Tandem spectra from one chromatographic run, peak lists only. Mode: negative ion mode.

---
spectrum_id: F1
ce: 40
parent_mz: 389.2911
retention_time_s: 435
mass_to_charge: [58.3027, 59.0126, 77.8512, 80.1628, 96.2761, 105.3934, 130.7995, 164.2410, 190.7295, 263.8956, 301.8062]
rel: [229, 1000, 223, 213, 235, 214, 222, 234, 271, 245, 612]

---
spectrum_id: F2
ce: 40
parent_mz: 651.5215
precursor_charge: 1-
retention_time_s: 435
mass_to_charge: [59.0126, 145.1152, 301.8092, 489.4854, 598.2105]
rel: [1000, 308, 325, 292, 316]

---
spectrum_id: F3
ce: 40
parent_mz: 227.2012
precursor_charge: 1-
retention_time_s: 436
mass_to_charge: [53.8569, 67.8167, 83.0246, 86.4212, 119.2830, 227.2006]
rel: [74, 69, 69, 72, 66, 1000]

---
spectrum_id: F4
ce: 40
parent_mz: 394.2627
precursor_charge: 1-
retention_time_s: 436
mass_to_charge: [55.9768, 59.0127, 61.9870, 72.9352, 182.8335, 219.9285, 340.2725]
rel: [188, 256, 1000, 168, 169, 194, 188]

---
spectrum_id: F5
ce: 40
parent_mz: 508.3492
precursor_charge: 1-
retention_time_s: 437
mass_to_charge: [61.9871, 79.8954, 81.8914, 146.0442, 172.8804, 301.7992, 397.7838]
rel: [1000, 214, 198, 213, 231, 343, 224]

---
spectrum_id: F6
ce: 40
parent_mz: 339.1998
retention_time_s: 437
mass_to_charge: [99.0582, 183.0116, 301.7992, 333.0948, 339.1997]
rel: [80, 307, 111, 76, 1000]

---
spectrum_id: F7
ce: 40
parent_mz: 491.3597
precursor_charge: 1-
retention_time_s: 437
mass_to_charge: [78.2532, 86.5825, 89.4165, 94.4578, 131.5024, 134.5946, 146.7987, 230.1561, 301.7924, 465.3982]
rel: [693, 676, 803, 710, 723, 720, 722, 695, 1000, 761]

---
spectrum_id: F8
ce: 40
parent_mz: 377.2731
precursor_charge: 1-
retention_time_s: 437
mass_to_charge: [51.0514, 56.8914, 110.1041, 201.1631, 301.7868, 355.6852]
rel: [626, 528, 500, 520, 1000, 666]

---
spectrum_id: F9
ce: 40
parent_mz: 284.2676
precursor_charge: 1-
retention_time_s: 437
mass_to_charge: [56.0861, 60.3771, 65.6526, 76.5896, 80.1641, 82.3161, 83.4835, 110.6266, 121.3083, 129.2768, 133.2733, 251.4807, 284.2674]
rel: [42, 43, 43, 41, 47, 39, 40, 42, 53, 54, 45, 48, 1000]

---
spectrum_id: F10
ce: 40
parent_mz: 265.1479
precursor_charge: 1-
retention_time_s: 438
mass_to_charge: [59.9483, 80.1118, 96.9589, 133.0508, 265.1482]
rel: [57, 55, 1000, 49, 951]

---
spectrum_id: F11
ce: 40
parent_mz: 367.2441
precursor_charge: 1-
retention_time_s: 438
mass_to_charge: [63.0291, 67.7661, 69.1246, 70.3897, 122.6116, 132.7004, 173.6813, 223.7130, 301.7858]
rel: [558, 594, 609, 556, 650, 558, 592, 584, 1000]

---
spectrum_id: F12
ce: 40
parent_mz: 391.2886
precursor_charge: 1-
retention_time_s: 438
mass_to_charge: [59.0125, 174.8252, 186.2374, 301.7627, 301.7971, 331.2717, 343.0667]
rel: [1000, 11, 10, 14, 33, 12, 12]

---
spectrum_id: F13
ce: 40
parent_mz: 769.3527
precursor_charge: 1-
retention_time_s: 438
mass_to_charge: [61.9871, 189.0732, 247.2757, 275.2757, 301.7990, 601.9339]
rel: [1000, 48, 51, 51, 177, 59]

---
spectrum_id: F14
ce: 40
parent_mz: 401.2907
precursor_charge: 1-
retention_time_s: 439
mass_to_charge: [199.6733, 235.9274, 253.5734]
rel: [1000, 927, 946]

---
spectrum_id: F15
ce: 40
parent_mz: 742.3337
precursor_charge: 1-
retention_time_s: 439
mass_to_charge: [84.0714, 128.9237, 283.2843, 301.7910, 332.6792]
rel: [244, 216, 238, 1000, 244]

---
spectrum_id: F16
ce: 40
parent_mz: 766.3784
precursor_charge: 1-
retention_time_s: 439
mass_to_charge: [59.0125, 150.0193, 157.1137, 607.9562]
rel: [1000, 136, 133, 129]

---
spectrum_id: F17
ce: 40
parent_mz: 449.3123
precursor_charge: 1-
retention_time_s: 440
mass_to_charge: [87.0340, 137.8266, 141.5827, 215.5403, 301.7829]
rel: [345, 427, 337, 400, 1000]

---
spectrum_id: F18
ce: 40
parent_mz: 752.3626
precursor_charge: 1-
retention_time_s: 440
mass_to_charge: [104.9439, 281.7543, 301.7871, 525.2410]
rel: [951, 902, 1000, 951]

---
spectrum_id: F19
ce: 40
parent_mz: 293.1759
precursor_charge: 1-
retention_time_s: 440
mass_to_charge: [60.9191, 71.0127, 79.9563, 96.9588, 127.0500, 136.0887, 192.1140, 193.1595, 205.1234, 216.9230, 220.1468, 221.1540, 221.1766, 236.1048, 249.1864, 274.8822, 293.1778]
rel: [38, 56, 70, 431, 42, 253, 221, 418, 61, 49, 435, 1000, 76, 703, 171, 195, 835]

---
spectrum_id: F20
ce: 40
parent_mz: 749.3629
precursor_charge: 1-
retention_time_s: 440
mass_to_charge: [61.9872, 63.9879, 104.1227, 143.9001, 146.9877, 195.9547, 279.2895, 301.7827, 352.0224]
rel: [1000, 483, 502, 520, 551, 532, 574, 880, 605]

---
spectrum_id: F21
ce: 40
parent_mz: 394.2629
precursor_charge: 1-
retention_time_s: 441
mass_to_charge: [59.0126, 61.9870, 80.1053, 223.0900, 301.8051]
rel: [415, 1000, 183, 180, 608]

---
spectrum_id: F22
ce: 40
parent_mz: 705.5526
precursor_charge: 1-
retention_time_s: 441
mass_to_charge: [59.0128, 61.9873, 128.9629, 179.7909, 261.7753, 301.8082, 315.3016, 328.9732, 390.1439, 627.5225, 633.9932, 645.5338]
rel: [353, 111, 97, 99, 133, 132, 111, 97, 126, 798, 114, 1000]

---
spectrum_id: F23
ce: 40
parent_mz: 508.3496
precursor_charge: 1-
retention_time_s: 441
mass_to_charge: [59.0126, 61.9871, 114.1226, 282.9067]
rel: [295, 1000, 255, 226]

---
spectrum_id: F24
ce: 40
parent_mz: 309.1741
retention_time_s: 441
mass_to_charge: [79.9562, 89.9776, 96.9589, 166.0102, 287.2471, 301.7751, 301.8169, 309.1746]
rel: [86, 48, 580, 48, 55, 186, 101, 1000]

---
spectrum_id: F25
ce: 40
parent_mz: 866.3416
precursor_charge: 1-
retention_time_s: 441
mass_to_charge: [60.6624, 142.0646, 180.5430, 301.7847]
rel: [978, 993, 841, 1000]

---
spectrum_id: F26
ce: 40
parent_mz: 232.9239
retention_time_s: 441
mass_to_charge: [104.0820, 214.9134, 214.9355, 232.9241]
rel: [42, 1000, 69, 674]

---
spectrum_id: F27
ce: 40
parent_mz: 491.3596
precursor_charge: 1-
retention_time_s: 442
mass_to_charge: [197.8092, 301.7896, 342.8083, 459.9328]
rel: [366, 1000, 461, 366]

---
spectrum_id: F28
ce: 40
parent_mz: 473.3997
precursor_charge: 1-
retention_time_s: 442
mass_to_charge: [61.9871, 67.0540, 182.9478, 191.1250, 267.2693, 301.7922, 429.8627, 473.3992]
rel: [58, 40, 36, 39, 39, 69, 43, 1000]

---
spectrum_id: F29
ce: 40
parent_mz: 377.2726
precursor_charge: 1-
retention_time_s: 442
mass_to_charge: [52.3574, 56.7034, 108.4466, 113.0167, 205.6586, 253.7124, 301.8028]
rel: [354, 321, 312, 378, 380, 326, 1000]

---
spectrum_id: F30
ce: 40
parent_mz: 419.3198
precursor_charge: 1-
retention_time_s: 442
mass_to_charge: [59.0125, 140.0546, 152.9674, 170.8570, 249.9942, 301.7883]
rel: [1000, 146, 145, 166, 144, 284]

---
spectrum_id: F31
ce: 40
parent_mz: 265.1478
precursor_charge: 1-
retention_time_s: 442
mass_to_charge: [69.2098, 76.3907, 96.9588, 107.4571, 256.6792, 262.9556, 265.1476]
rel: [15, 17, 1000, 16, 14, 14, 845]

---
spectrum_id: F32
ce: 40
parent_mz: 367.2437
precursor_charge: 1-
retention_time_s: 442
mass_to_charge: [63.9592, 202.9856, 213.7938, 285.0738, 301.8006, 325.2845, 352.9623]
rel: [569, 769, 581, 629, 1000, 547, 707]

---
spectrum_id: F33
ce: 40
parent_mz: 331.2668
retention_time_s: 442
mass_to_charge: [59.0127, 60.9740, 76.9690, 127.0002, 295.2469, 301.7899, 313.2547, 331.2672]
rel: [45, 33, 59, 46, 152, 195, 214, 1000]

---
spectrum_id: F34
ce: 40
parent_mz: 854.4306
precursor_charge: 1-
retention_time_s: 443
mass_to_charge: [81.0504, 86.0246, 113.1446, 224.8516, 301.7784, 437.4051]
rel: [894, 774, 782, 622, 936, 1000]

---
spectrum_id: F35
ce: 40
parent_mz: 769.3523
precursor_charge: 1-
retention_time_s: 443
mass_to_charge: [59.0130, 61.9870, 301.7773, 301.8111, 670.4735]
rel: [14, 1000, 17, 12, 10]

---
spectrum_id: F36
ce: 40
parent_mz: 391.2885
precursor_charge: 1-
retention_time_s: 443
mass_to_charge: [59.0125, 301.8022, 331.2668]
rel: [1000, 37, 23]

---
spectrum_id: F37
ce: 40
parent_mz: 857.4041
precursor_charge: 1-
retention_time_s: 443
mass_to_charge: [61.9870, 88.0764, 100.1046, 301.7935, 735.1136]
rel: [1000, 41, 43, 86, 48]

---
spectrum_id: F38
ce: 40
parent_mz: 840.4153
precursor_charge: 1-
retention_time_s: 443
mass_to_charge: [61.8656, 69.9921, 71.9230, 90.4355, 249.6756, 301.7889]
rel: [579, 540, 523, 570, 652, 1000]

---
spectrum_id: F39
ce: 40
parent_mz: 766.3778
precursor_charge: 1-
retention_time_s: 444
mass_to_charge: [59.0125, 65.8838, 210.8171, 286.7244, 301.7924]
rel: [1000, 11, 13, 14, 55]

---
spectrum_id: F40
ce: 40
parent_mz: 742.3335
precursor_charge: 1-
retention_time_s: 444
mass_to_charge: [181.1963, 301.8044, 330.2526, 386.7770]
rel: [615, 1000, 668, 571]

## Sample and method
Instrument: Thermo Q Exactive HF hybrid Orbitrap
Study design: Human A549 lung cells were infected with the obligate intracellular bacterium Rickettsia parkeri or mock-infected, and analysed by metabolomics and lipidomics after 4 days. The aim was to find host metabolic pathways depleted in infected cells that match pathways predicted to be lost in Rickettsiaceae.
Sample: run type: blank
Study: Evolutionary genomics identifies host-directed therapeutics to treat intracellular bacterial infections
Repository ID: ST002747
